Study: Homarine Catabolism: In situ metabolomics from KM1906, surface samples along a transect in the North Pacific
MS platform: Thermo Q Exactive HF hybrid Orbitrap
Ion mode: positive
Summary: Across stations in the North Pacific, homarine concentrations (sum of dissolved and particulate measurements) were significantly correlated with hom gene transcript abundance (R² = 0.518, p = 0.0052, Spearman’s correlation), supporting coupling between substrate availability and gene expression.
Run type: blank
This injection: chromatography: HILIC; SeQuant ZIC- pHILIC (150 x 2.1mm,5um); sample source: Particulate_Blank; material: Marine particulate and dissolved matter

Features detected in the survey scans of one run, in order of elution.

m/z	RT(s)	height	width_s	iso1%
183.078	1073	3.6e4	36	-
98.978	1073	3.4e4	34	-
101.060	1073	2.6e4	8	-
196.961	1074	2.6e4	11	-
140.017	1074	2.6e4	12	-
89.072	1075	4.7e4	33	-
102.034	1075	3.6e4	7	-
101.028	1076	5.6e4	42	-
123.396	1076	3.4e4	6	-
123.117	1076	2.7e4	15	-
207.018	1076	2.6e4	14	-
227.263	1077	4.4e4	39	-
153.091	1077	3.8e4	25	-
142.996	1077	2.7e4	18	-
167.107	1077	2.7e4	10	-
88.113	1078	6.9e4	24	-
135.102	1078	2.8e4	9	-
198.185	1079	3.6e4	34	-
605.893	1080	2.9e4	28	-
114.956	1080	2.7e4	15	-
603.895	1081	3.5e4	16	-
89.060	1081	2.7e4	9	-
142.048	1082	5.6e4	44	-
228.019	1082	4.2e4	31	-
523.897	1082	3.9e4	15	-
178.986	1082	3.5e4	29	-
130.086	1082	2.8e4	14	-
216.095	1083	7.8e4	12	-
649.884	1083	4.2e4	12	-
455.962	1083	4.1e4	66	-
267.977	1083	3.8e4	24	-
260.009	1083	3.7e4	22	-
123.067	1083	3.2e4	9	-
219.990	1083	3.0e4	9	-
136.062	1084	4.5e4	21	-
398.968	1084	3.4e4	19	-
84.064	1084	3.2e4	11	-
327.001	1085	5.5e4	16	-
424.264	1085	4.5e4	53	-
74.531	1085	3.6e4	7	-
199.053	1085	3.3e4	15	-
480.941	1085	2.8e4	24	-
171.138	1086	3.5e4	10	-
153.033	1086	2.9e4	17	-
65.012	1086	2.8e4	8	-
100.040	1086	2.8e4	5	-
314.147	1086	2.5e4	9	-
339.265	1087	5.0e4	126	-
83.039	1087	3.9e4	32	-
205.086	1087	2.8e4	8	-
145.986	1087	2.7e4	16	-
190.957	1087	2.5e4	6	-
353.936	1088	9.8e4	92	-
172.153	1088	2.9e4	29	-
91.030	1089	4.2e4	48	-
183.033	1089	3.4e4	20	-
89.108	1089	3.4e4	40	-
177.026	1089	3.1e4	11	-
113.071	1089	2.7e4	36	-
502.916	1090	4.2e4	113	-
360.181	1090	3.6e4	56	-
139.988	1090	2.9e4	24	-
123.396	1090	2.7e4	5	-
184.124	1090	1.0e5	32	-
216.095	1090	6.4e4	16	-
240.986	1090	3.5e4	29	-
492.324	1090	2.9e4	7	-
87.056	1091	3.5e4	26	-
157.028	1091	2.8e4	6	-
248.123	1092	5.8e4	24	-
181.123	1092	3.2e4	18	-
310.988	1092	3.2e4	10	-
220.133	1093	6.0e4	93	-
77.039	1093	5.1e4	20	-
138.105	1093	3.1e4	16	-
155.107	1093	3.1e4	12	-
228.019	1093	2.8e4	10	-
102.034	1093	2.8e4	6	-
167.107	1093	2.7e4	8	-
353.981	1093	2.6e4	6	-
303.959	1093	2.5e4	8	-
121.966	1094	3.6e4	33	-
98.097	1094	2.7e4	17	-
184.130	1095	4.5e4	33	-
456.959	1095	3.9e4	23	-
180.073	1095	3.9e4	23	-
175.119	1095	3.6e4	24	-
626.911	1095	3.2e4	17	-
731.852	1095	3.0e4	11	-
199.181	1096	4.6e4	73	-
241.004	1096	4.4e4	22	-
104.050	1096	3.8e4	13	-
142.997	1096	3.3e4	8	-
260.151	1096	2.5e4	7	-
136.000	1097	3.0e4	5	-
102.067	1098	2.6e4	10	-
354.979	1099	3.1e4	6	-
98.985	1099	2.6e4	15	-
316.000	1100	3.6e4	6	-
123.966	1100	2.9e4	8	-
